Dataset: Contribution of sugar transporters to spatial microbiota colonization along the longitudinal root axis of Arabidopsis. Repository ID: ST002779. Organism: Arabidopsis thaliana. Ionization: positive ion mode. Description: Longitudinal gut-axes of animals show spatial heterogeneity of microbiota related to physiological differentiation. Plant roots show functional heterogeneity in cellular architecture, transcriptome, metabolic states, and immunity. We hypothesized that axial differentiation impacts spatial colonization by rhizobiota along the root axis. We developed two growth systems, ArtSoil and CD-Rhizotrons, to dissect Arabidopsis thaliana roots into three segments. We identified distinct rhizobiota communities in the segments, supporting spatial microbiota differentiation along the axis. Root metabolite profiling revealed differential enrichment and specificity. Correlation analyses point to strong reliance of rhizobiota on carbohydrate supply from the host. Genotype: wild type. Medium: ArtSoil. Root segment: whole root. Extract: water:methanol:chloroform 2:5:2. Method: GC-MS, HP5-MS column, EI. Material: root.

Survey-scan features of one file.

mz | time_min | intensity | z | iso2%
85.047 | 8.53 | 2.1e4 | - | -
87.062 | 8.53 | 2.0e4 | - | -
88.953 | 8.53 | 1.9e4 | - | -
195.998 | 8.53 | 1.8e4 | - | -
239.069 | 8.53 | 1.8e4 | 1 | -
181.957 | 8.53 | 1.7e4 | - | -
229.033 | 8.53 | 1.6e4 | - | -
119.997 | 8.53 | 1.6e4 | - | -
103.971 | 8.53 | 1.5e4 | - | -
177.987 | 8.53 | 1.4e4 | - | -
175.006 | 8.53 | 1.2e4 | - | -
175.982 | 8.53 | 1.2e4 | - | -
179.975 | 8.53 | 1.1e4 | - | -
86.975 | 8.53 | 1.1e4 | - | -
66.021 | 8.53 | 1.1e4 | - | -
78.028 | 8.53 | 1.1e4 | - | -
160.988 | 8.53 | 1.1e4 | - | -
137.977 | 8.53 | 1.1e4 | - | -
90.943 | 8.53 | 1.0e4 | - | -
138.984 | 8.53 | 9.9e3 | - | -
107.012 | 8.53 | 9.0e3 | - | -
154.988 | 8.53 | 9.0e3 | - | -
163.972 | 8.53 | 8.6e3 | - | -
101.995 | 8.53 | 8.6e3 | - | -
297.058 | 8.53 | 8.0e3 | - | -
305.853 | 8.53 | 8.0e3 | - | -
319.093 | 8.53 | 7.9e3 | - | -
251.987 | 8.53 | 7.9e3 | - | -
238.978 | 8.53 | 7.8e3 | - | -
306.959 | 8.53 | 7.7e3 | - | -
125.997 | 8.53 | 7.7e3 | - | -
121.985 | 8.53 | 7.6e3 | - | -
87.024 | 8.53 | 6.8e3 | - | -
178.073 | 8.53 | 6.4e3 | - | -
307.073 | 8.53 | 6.3e3 | - | -
73.332 | 8.53 | 5.9e3 | - | -
237.054 | 8.53 | 5.8e3 | - | -
311.070 | 8.53 | 5.7e3 | - | -
63.001 | 8.53 | 5.4e3 | - | -
106.016 | 8.53 | 5.2e3 | - | -
